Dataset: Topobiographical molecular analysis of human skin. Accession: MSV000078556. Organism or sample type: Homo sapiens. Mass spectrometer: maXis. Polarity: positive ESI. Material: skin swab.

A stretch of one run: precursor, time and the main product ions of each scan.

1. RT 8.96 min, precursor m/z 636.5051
MZ:
395.3650, 583.4706, 396.3679, 413.3751, 414.3825, 141.1168, 160.1215, 189.1132, 633.4384, 109.1012, 634.4504, 601.4805, 584.4824, 197.1290, 294.2305, 411.3492, 241.1933, 486.3836
Intensity:
100, 71, 42, 41, 30, 22, 20, 20, 18, 17, 16, 15, 14, 13, 13, 12, 11, 11

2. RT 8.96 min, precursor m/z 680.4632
MZ:
365.1336, 663.4551, 439.2010, 337.1059, 327.0789, 664.4581, 366.1382, 383.1383, 665.4659, 384.1501, 440.2090, 338.1068, 328.0778, 677.4796, 495.2650, 298.7391, 496.2668, 607.3893
Intensity:
100, 45, 38, 32, 30, 21, 20, 19, 16, 14, 13, 12, 9, 9, 9, 8, 7, 7

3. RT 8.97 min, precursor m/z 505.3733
MZ:
340.1175, 503.4100, 121.0972, 127.0740, 467.7975, 475.8430, 502.8535, 503.3571, 503.3719, 125.1297, 151.0776, 467.3934, 495.4179, 502.1582, 120.0907, 206.1084, 237.8975, 243.9366
Intensity:
100, 97, 80, 80, 80, 80, 80, 80, 77, 70, 70, 70, 70, 70, 67, 67, 63, 63

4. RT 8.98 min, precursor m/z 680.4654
MZ:
365.1346, 663.4534, 337.1033, 366.1398, 664.4530, 665.4564, 383.1404, 338.1055, 439.1994, 495.2612, 327.0766, 607.3829, 384.1487, 264.1890, 251.0468, 608.3893, 440.2111, 181.1183
Intensity:
100, 41, 40, 31, 25, 17, 17, 16, 14, 13, 11, 11, 9, 8, 6, 6, 5, 5

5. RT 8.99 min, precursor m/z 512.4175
MZ:
211.1313, 193.1202, 212.1369, 113.0590, 133.1016, 147.1181, 99.0421, 128.9571, 471.8268, 160.9678, 195.1392, 453.7895, 124.1198, 168.1004, 105.0676, 137.1362, 147.0772, 165.1290
Intensity:
100, 42, 12, 10, 7, 7, 7, 5, 5, 5, 5, 5, 4, 4, 4, 4, 4, 4

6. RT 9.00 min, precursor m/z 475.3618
MZ:
473.3574, 277.1495, 101.0444, 149.0246, 107.9640, 91.0539, 195.1241, 337.0947, 368.8068, 439.3634, 373.2338, 117.0577, 175.0167, 235.1213, 347.2643, 308.8678, 413.7476, 310.1375
Intensity:
100, 11, 10, 10, 9, 9, 9, 8, 8, 8, 8, 8, 8, 8, 8, 7, 7, 7

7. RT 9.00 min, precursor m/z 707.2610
MZ:
365.1331, 366.1391, 663.4450, 440.1986, 363.2723, 421.2671, 214.1576, 394.3187, 495.2630, 289.1134, 664.4530, 248.1686, 435.2764, 669.9520, 705.5294, 261.1054, 439.2027, 233.1732
Intensity:
100, 34, 13, 11, 9, 9, 8, 8, 8, 8, 7, 7, 7, 7, 7, 7, 7, 6

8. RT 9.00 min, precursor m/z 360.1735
MZ:
163.0752, 105.0321, 164.0781, 165.0818
Intensity:
100, 51, 21, 6

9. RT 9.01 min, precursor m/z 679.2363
MZ:
365.1356, 337.1024, 663.4569, 366.1360, 664.4586, 439.2014, 383.1407, 327.0751, 338.1069, 115.1106, 677.4869, 676.5210, 384.1409, 335.1786, 328.0823, 440.2058, 665.4489, 214.1549
Intensity:
100, 63, 36, 25, 19, 16, 12, 11, 11, 9, 9, 8, 8, 8, 7, 7, 6, 6

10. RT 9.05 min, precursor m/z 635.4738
MZ:
626.9739, 627.4771, 629.4511, 633.4729, 632.3561, 173.1545, 289.2384, 633.4207, 627.9733, 141.1120, 413.3684, 395.3682, 174.1507, 325.2001, 351.3070, 597.9459, 633.3422, 347.2651
Intensity:
100, 61, 30, 27, 25, 24, 22, 20, 20, 19, 19, 16, 16, 16, 15, 15, 15, 15

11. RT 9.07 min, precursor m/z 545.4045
MZ:
261.1483, 543.3990, 91.0555, 262.1497, 298.2477, 131.0859, 281.1670, 218.0830, 251.1278, 290.8265, 145.0984, 156.1089, 479.3539, 97.0614, 107.0816, 199.1298, 283.0437, 465.8603
Intensity:
100, 79, 76, 76, 76, 74, 74, 71, 68, 68, 62, 62, 62, 59, 59, 59, 59, 59

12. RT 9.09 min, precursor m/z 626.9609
MZ:
173.1525, 233.1733, 231.1919, 269.7140, 423.3593, 301.2132, 117.0902, 175.1332, 347.2790, 357.2726, 327.7606, 270.2208, 115.1118, 330.2389, 174.1582, 214.1517, 298.7375, 209.1220
Intensity:
100, 45, 31, 27, 23, 22, 20, 20, 20, 20, 19, 18, 18, 18, 15, 15, 14, 14
